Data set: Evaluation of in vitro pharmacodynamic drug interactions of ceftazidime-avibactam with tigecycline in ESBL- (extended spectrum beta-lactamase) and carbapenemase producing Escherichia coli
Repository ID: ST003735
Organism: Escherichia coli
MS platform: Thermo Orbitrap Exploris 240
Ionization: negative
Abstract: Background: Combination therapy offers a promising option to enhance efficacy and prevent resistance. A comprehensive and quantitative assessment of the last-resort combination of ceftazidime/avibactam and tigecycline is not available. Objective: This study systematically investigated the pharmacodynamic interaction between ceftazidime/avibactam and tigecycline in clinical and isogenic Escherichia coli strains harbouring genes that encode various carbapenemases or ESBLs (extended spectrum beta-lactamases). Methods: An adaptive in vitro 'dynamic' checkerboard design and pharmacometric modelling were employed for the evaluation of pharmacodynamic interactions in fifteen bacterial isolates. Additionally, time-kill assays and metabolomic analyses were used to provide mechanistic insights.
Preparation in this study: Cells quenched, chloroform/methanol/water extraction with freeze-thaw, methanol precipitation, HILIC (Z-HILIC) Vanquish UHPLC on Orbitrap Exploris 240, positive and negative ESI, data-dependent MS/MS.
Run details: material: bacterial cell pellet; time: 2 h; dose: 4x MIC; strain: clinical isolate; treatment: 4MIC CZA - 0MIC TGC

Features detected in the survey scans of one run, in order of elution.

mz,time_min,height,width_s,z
236.0608,6.30,4.3e5,10,-
148.0440,6.30,2.7e5,9,-
293.9173,6.30,1.5e5,8,-
212.0164,6.30,1.4e5,10,-
347.0788,6.30,8.4e4,7,-
346.0272,6.30,7.2e4,9,-
331.1047,6.31,1.8e5,7,-
252.0347,6.31,1.7e5,11,-
61.0181,6.32,2.0e6,3,-
106.0412,6.32,2.8e5,3,-
61.0182,6.35,2.0e6,3,-
136.8634,6.35,1.5e5,12,-
132.8680,6.36,5.3e5,3,-
73.0296,6.36,5.3e5,11,-
141.0171,6.37,2.0e6,27,-
125.9005,6.37,8.6e4,176,-
281.0991,6.41,1.2e6,5,1
353.9678,6.41,2.8e5,5,1
351.9708,6.41,2.3e5,5,1
179.0383,6.41,1.1e5,9,-
88.0405,6.41,7.4e4,14,-
357.9632,6.41,6.2e4,4,-
437.2145,6.41,5.8e4,4,-
61.0182,6.42,2.0e6,4,-
254.0802,6.42,1.5e5,5,1
173.8314,6.43,3.8e5,11,-
61.0181,6.44,2.1e6,12,-
156.9910,6.45,5.5e5,13,-
141.0171,6.47,2.0e6,4,-
146.9661,6.47,1.5e6,29,-
179.0383,6.47,1.1e5,7,-
173.8314,6.50,4.5e5,4,-
288.1930,6.52,9.9e4,7,-
264.1485,6.52,6.6e4,6,-
132.8680,6.54,5.5e5,12,-
171.8344,6.54,4.8e5,8,-
173.8314,6.54,4.4e5,2,-
170.8286,6.55,7.1e4,16,-
156.9911,6.56,5.5e5,4,-
209.9492,6.57,1.1e5,36,-
61.0182,6.58,2.2e6,3,-
168.8403,6.60,7.9e4,12,-
61.0182,6.61,2.1e6,2,-
73.0296,6.63,6.0e5,16,-
223.7986,6.63,8.2e4,35,-
328.0455,6.64,1.4e5,5,1
170.8373,6.64,9.4e4,31,-
174.8272,6.65,5.7e5,92,-
134.8651,6.65,3.1e5,11,-
73.0296,6.67,5.9e5,7,-
89.0245,6.67,5.2e5,15,-
61.0205,6.67,7.1e4,11,-
170.8028,6.67,5.6e4,15,-
176.8263,6.68,8.1e5,33,-
171.8344,6.68,5.9e5,19,-
175.8284,6.68,1.8e5,35,-
217.8784,6.69,7.1e4,25,-
156.9910,6.70,6.9e5,8,-
179.0383,6.70,1.1e5,17,-
232.9755,6.70,5.6e4,13,-
132.8680,6.71,6.2e5,6,-
235.9738,6.71,3.4e5,114,-
213.1246,6.71,1.6e5,7,1
160.0618,6.71,1.4e5,4,-
176.8295,6.71,7.1e4,32,-
231.9786,6.71,6.1e4,16,-
123.9022,6.72,1.9e5,127,-
136.8634,6.72,1.6e5,14,-
187.8612,6.72,9.3e4,28,-
178.8232,6.72,9.0e4,26,-
155.8744,6.72,6.3e4,30,-
283.0287,6.73,8.5e4,21,-
221.8007,6.73,6.5e4,77,-
61.0181,6.74,2.1e6,11,-
198.8533,6.74,1.3e5,4,-
170.8294,6.74,8.9e4,6,-
134.8653,6.77,3.1e5,9,-
162.8393,6.77,1.4e5,47,-
170.8287,6.77,9.3e4,15,-
190.8595,6.78,1.6e5,26,-
136.8634,6.78,1.5e5,6,-
189.8583,6.78,6.5e4,26,-
243.8994,6.80,8.0e4,23,-
89.0245,6.81,5.4e5,10,-
169.8338,6.81,1.4e5,10,-
160.8422,6.81,1.3e5,49,-
91.0302,6.81,6.3e4,43,-
192.8565,6.82,1.2e5,25,-
121.0886,6.86,8.2e5,3,-
60.0194,6.86,8.4e4,3,-
136.8633,6.87,1.3e5,3,-
73.0296,6.88,5.3e5,2,-
134.8948,6.88,2.1e5,6,-
61.0206,6.88,6.2e4,6,-
179.0383,6.90,1.1e5,5,1
256.9525,6.91,5.6e4,11,-
356.1721,6.93,1.6e5,9,-
136.8633,6.93,1.3e5,3,-
91.0302,6.93,6.7e4,31,-
254.9555,6.93,5.7e4,10,-
165.0195,6.94,2.7e5,8,1
203.0917,6.94,2.6e5,8,-
167.8369,6.94,1.5e5,5,-
163.8406,6.94,1.2e5,42,-
165.8376,6.94,1.2e5,17,-
136.8918,6.94,1.1e5,8,-
134.8948,6.95,3.7e5,6,-
120.0853,6.95,2.0e5,8,-
219.0656,6.95,1.0e5,8,-
153.8688,6.95,7.0e4,10,-
179.0473,6.95,6.0e4,8,-
116.0718,6.96,9.2e5,8,1
106.0412,6.96,2.1e5,3,-
194.9060,6.96,9.1e4,11,-
329.1529,6.96,5.7e4,11,1
158.9393,6.97,1.1e5,52,-
68.0143,6.97,6.7e4,61,-
141.0171,6.98,2.0e6,3,-
73.0295,6.98,6.2e5,3,-
210.9317,6.98,5.7e4,33,-
61.0182,7.02,2.0e6,3,-
83.0252,7.02,3.0e5,3,-
179.0383,7.02,1.1e5,13,-
136.8634,7.03,1.5e5,12,-
132.8680,7.04,6.1e5,4,-
171.8344,7.05,5.1e5,6,-
137.1047,7.05,2.5e5,48,-
61.9890,7.05,1.1e5,4,-
142.9754,7.05,7.5e4,78,-
61.0181,7.06,2.1e6,5,-
61.0182,7.12,2.1e6,5,-
127.0014,7.12,2.6e5,122,-
202.9876,7.14,8.0e4,42,-
156.9911,7.15,8.4e5,12,-
176.8295,7.15,6.2e4,16,-
195.8554,7.16,1.3e6,12,-
199.8493,7.16,4.0e5,31,1
175.8285,7.16,1.6e5,16,-
187.0100,7.17,1.2e5,43,-
61.0183,7.19,2.0e6,2,-
156.9911,7.19,8.5e5,3,-
119.0730,7.19,7.7e5,3,-
179.0383,7.19,1.0e5,6,-
132.8680,7.20,6.3e5,11,-
89.0245,7.20,4.7e5,13,-
106.0412,7.20,1.6e5,3,-
121.0886,7.21,5.0e5,13,-
247.9230,7.23,1.3e5,6,-
114.0562,7.25,6.4e5,6,1
254.9368,7.25,3.8e5,6,1
252.9399,7.25,3.3e5,6,-
134.8653,7.25,3.0e5,7,-
249.9200,7.25,1.4e5,7,-
60.0175,7.25,9.7e4,10,-
201.0761,7.25,9.4e4,7,-
258.9326,7.25,7.6e4,7,-
119.0729,7.26,1.8e6,7,-
356.1721,7.26,8.7e4,9,1
261.0846,7.26,6.2e4,6,-
247.9439,7.27,6.6e4,9,-
156.9910,7.28,9.5e5,5,-
61.0181,7.29,2.2e6,10,-
73.0296,7.30,3.8e5,39,-
244.9654,7.30,1.4e5,39,-
156.9910,7.32,1.0e6,5,-
132.8680,7.32,6.4e5,8,-
240.9698,7.32,3.8e5,39,-
236.9714,7.32,1.1e5,42,-
194.8778,7.32,5.8e4,29,-
173.8314,7.33,4.0e5,5,-
202.0264,7.33,2.8e5,44,1
179.0383,7.33,1.2e5,11,-
143.9916,7.34,5.7e4,28,-
234.9760,7.35,2.7e5,41,-
61.0206,7.35,6.8e4,7,-
203.0232,7.36,3.0e5,44,-
136.8634,7.36,1.7e5,15,-
283.0287,7.36,1.4e5,24,-
173.8314,7.37,4.3e5,4,-
242.9666,7.37,2.1e5,39,-
299.0069,7.37,7.8e4,28,-
91.0302,7.37,6.4e4,11,-
235.9738,7.38,4.8e5,42,1
199.8513,7.38,2.6e5,30,-
231.9787,7.38,7.9e4,35,-
61.0181,7.39,2.1e6,12,-
195.8554,7.39,1.3e6,19,-
198.8534,7.39,1.1e5,24,-
180.9237,7.40,1.0e5,74,-
89.0245,7.42,5.1e5,8,-
218.0066,7.42,1.1e5,42,-
132.8680,7.43,6.2e5,5,-
170.8296,7.46,6.4e4,6,-
171.1028,7.47,1.0e5,161,-
232.9755,7.47,9.0e4,36,-
170.8285,7.47,6.4e4,4,-
186.0869,7.48,5.8e5,2,-
61.0206,7.48,6.7e4,3,-
217.0032,7.49,1.9e6,42,-
179.0383,7.53,1.2e5,6,1
204.0879,7.54,1.5e5,8,-
284.0639,7.55,2.2e5,7,-
278.0006,7.55,1.0e5,6,-
235.9538,7.55,8.6e4,7,-
344.0763,7.55,8.2e4,5,-
169.0604,7.55,7.7e4,6,-
287.0384,7.55,6.7e4,5,-
180.0668,7.56,6.8e5,6,1
185.0836,7.56,3.8e5,6,-
268.0900,7.56,3.3e5,7,-
411.1373,7.56,1.3e5,4,-
162.9401,7.56,1.1e5,17,-
395.1634,7.56,1.0e5,5,-
328.0988,7.56,9.6e4,6,-
260.0194,7.56,9.4e4,7,-
325.9463,7.56,8.2e4,6,-
224.0428,7.56,8.2e4,6,-
321.9508,7.57,4.4e5,6,1
319.9538,7.57,3.5e5,6,-
271.0645,7.57,2.0e5,5,-
250.9817,7.57,1.3e5,6,-
179.0383,7.57,1.1e5,10,-
244.0455,7.57,9.7e4,7,-
346.0273,7.57,9.6e4,5,-
156.9911,7.58,9.8e5,8,-
172.8323,7.58,2.5e5,4,-
231.0356,7.58,1.8e5,6,-
208.9347,7.58,1.4e5,12,-
173.8314,7.60,5.0e5,2,-
217.0199,7.60,1.0e5,10,-
289.0411,7.60,9.2e4,6,-
197.8524,7.61,6.8e5,5,-
195.8554,7.62,5.9e5,6,-
199.8493,7.62,2.3e5,4,1
195.8105,7.62,2.1e5,2,-
164.8363,7.63,5.2e5,2,-
365.8959,7.63,4.3e5,3,-
265.8865,7.63,7.1e4,5,-
261.8925,7.64,5.7e5,2,-
263.8895,7.64,3.7e5,2,-
367.8930,7.64,3.6e5,3,-
297.8692,7.64,3.3e5,2,-
299.8662,7.64,3.2e5,2,-
369.8900,7.64,1.2e5,2,-
301.8632,7.64,1.1e5,2,-
158.9892,7.64,9.3e4,45,-
61.0181,7.65,2.1e6,10,-
201.8022,7.65,6.1e5,3,-
193.8157,7.65,3.3e5,4,-
187.8611,7.65,2.5e5,6,-
167.8369,7.65,2.1e5,3,-
190.8594,7.65,2.0e5,4,-
169.8340,7.65,1.6e5,13,-
192.8565,7.65,1.4e5,3,-
105.9896,7.65,6.6e4,39,-
153.8688,7.66,6.1e5,4,-
155.8658,7.66,3.7e5,6,-
136.8634,7.66,3.3e5,13,-
119.9471,7.66,1.9e5,12,-
241.0306,7.66,1.0e5,14,-
85.9997,7.66,9.3e4,6,-
193.8541,7.66,8.1e4,4,-
178.8267,7.66,6.0e4,7,-
183.9310,7.67,2.2e6,5,1
164.8363,7.67,2.0e6,13,-
176.8263,7.67,1.7e6,7,-
134.8948,7.67,1.4e6,4,-
174.8272,7.67,1.3e6,8,-
132.8680,7.67,1.1e6,15,-
134.8650,7.67,5.8e5,14,-
158.8469,7.67,4.5e5,7,-
175.8284,7.67,3.5e5,7,-
134.8663,7.67,3.3e5,14,-
329.1529,7.67,2.0e5,3,1
189.8582,7.67,2.0e5,6,-
166.8333,7.67,1.6e5,4,-
61.9873,7.67,1.5e5,5,-
178.8233,7.67,1.5e5,7,-
173.0043,7.67,1.4e5,3,-
172.8257,7.67,8.7e4,6,-
154.8689,7.67,7.5e4,5,-
156.8659,7.67,6.9e4,4,-
236.1054,7.67,6.4e4,4,-
191.8566,7.67,6.2e4,6,-
213.9509,7.67,6.2e4,4,-
121.9442,7.67,5.9e4,19,-
211.9295,7.67,5.8e4,5,-
61.0182,7.68,2.3e6,4,-
164.8395,7.68,1.6e6,3,-
156.0435,7.68,3.0e5,4,-
189.8616,7.68,3.0e5,4,-
180.0879,7.68,8.8e4,4,-
167.8346,7.69,1.2e6,13,-
253.8269,7.69,1.7e5,3,-
258.8191,7.69,1.4e5,4,-
169.8316,7.69,1.1e5,11,-
191.8588,7.69,1.1e5,5,-
261.8133,7.69,1.1e5,8,-
158.0405,7.69,1.1e5,4,-
280.0097,7.69,8.5e4,4,-
282.0067,7.69,7.0e4,4,-
164.8398,7.70,2.2e6,11,-
259.8163,7.70,7.8e5,4,-
186.9248,7.70,7.1e5,6,-
161.8425,7.70,4.8e5,13,-
159.8454,7.70,3.9e5,5,-
219.8455,7.70,3.4e5,4,-
206.9746,7.70,2.3e5,6,1
221.8425,7.70,1.9e5,11,-
256.8221,7.70,1.4e5,7,-
183.9272,7.70,7.1e4,5,-
300.7489,7.70,6.2e4,12,-
232.8538,7.70,6.0e4,5,-
159.9057,7.71,1.1e6,11,1
92.9281,7.71,9.2e5,4,-
166.8351,7.71,9.0e5,12,-
307.0937,7.71,9.7e4,8,-
181.9529,7.71,9.6e4,13,-
61.0181,7.72,2.0e6,4,-
171.8344,7.72,8.1e5,11,-
179.9557,7.72,2.1e5,12,-
182.9346,7.72,8.7e4,4,-
213.8799,7.72,7.5e4,14,-
180.8597,7.72,6.9e4,14,-
134.8948,7.73,1.1e6,8,-
209.9344,7.73,1.3e5,17,1
170.9114,7.73,1.2e5,19,-
96.9698,7.73,8.0e4,23,-
92.9281,7.74,1.0e6,7,-
108.9021,7.74,3.4e5,20,-
110.8991,7.74,2.5e5,20,-
152.9368,7.74,2.3e5,19,-
275.9817,7.74,7.5e4,16,-
130.8894,7.75,2.2e6,6,1
208.9347,7.75,1.2e6,17,-
210.9318,7.75,5.0e5,17,-
276.9780,7.75,2.7e5,16,-
314.9055,7.75,2.0e5,16,-
250.9817,7.75,1.9e5,16,-
300.9681,7.75,1.5e5,16,-
146.8669,7.75,1.4e5,18,-
158.9393,7.75,9.6e4,16,-
252.9787,7.75,9.5e4,16,-
215.0329,7.75,8.3e4,22,-
60.0173,7.76,2.4e6,3,-
288.9091,7.76,1.2e5,18,-
313.9085,7.76,1.2e5,16,-
128.8923,7.77,1.8e6,6,1
286.9121,7.77,2.6e5,18,-
154.9339,7.77,1.9e5,19,1
278.9750,7.77,1.1e5,16,-
174.9644,7.79,7.4e4,11,-
176.9812,7.80,1.7e5,22,-
220.9711,7.80,1.4e5,20,-
336.8987,7.80,1.4e5,16,-
94.9251,7.81,6.6e5,14,-
166.8368,7.81,5.1e5,11,-
192.9587,7.81,1.6e5,24,-
184.9342,7.81,1.3e5,2,-
166.9839,7.81,7.3e4,21,-
174.8611,7.81,6.3e4,4,-
61.0181,7.82,1.9e6,6,-
194.9060,7.82,2.7e5,11,-
155.9129,7.82,8.1e4,6,-
128.0355,7.83,4.6e5,9,1
133.0522,7.83,1.1e5,8,-
306.0768,7.83,7.5e4,20,-
178.9784,7.84,7.5e4,23,-
280.9379,7.84,5.7e4,13,-
168.9143,7.85,1.4e5,19,-
287.9118,7.85,5.7e4,11,-
130.8894,7.86,1.8e6,7,-
128.8923,7.86,1.8e6,9,-
134.8838,7.86,1.2e5,16,-
329.9229,7.87,1.7e5,8,-
254.9387,7.88,1.0e5,8,-
199.9541,7.88,7.6e4,8,-
251.9453,7.88,6.9e4,8,-
277.9314,7.88,6.3e4,7,-
140.9760,7.88,5.8e4,9,-
252.9418,7.89,2.2e5,8,-
197.9581,7.90,1.8e5,8,-
70.9461,7.90,8.0e4,12,-
154.9476,7.90,7.9e4,8,-
330.9191,7.91,7.2e5,8,1
198.9545,7.91,6.8e5,8,-
258.9211,7.91,4.0e5,8,-
117.0195,7.91,3.9e5,6,1
276.9317,7.91,3.8e5,7,-
172.9580,7.91,2.5e5,9,-
232.9248,7.91,2.3e5,17,-
275.9354,7.91,9.7e4,7,-
234.9312,7.91,7.8e4,9,-
312.9085,7.92,4.8e5,16,-
144.8699,7.92,1.3e5,18,-
257.9249,7.92,1.2e5,8,-
380.9060,7.92,6.7e4,8,-
72.9432,7.92,6.6e4,11,-
88.0041,7.92,6.3e4,12,-
259.9209,7.92,6.2e4,8,-
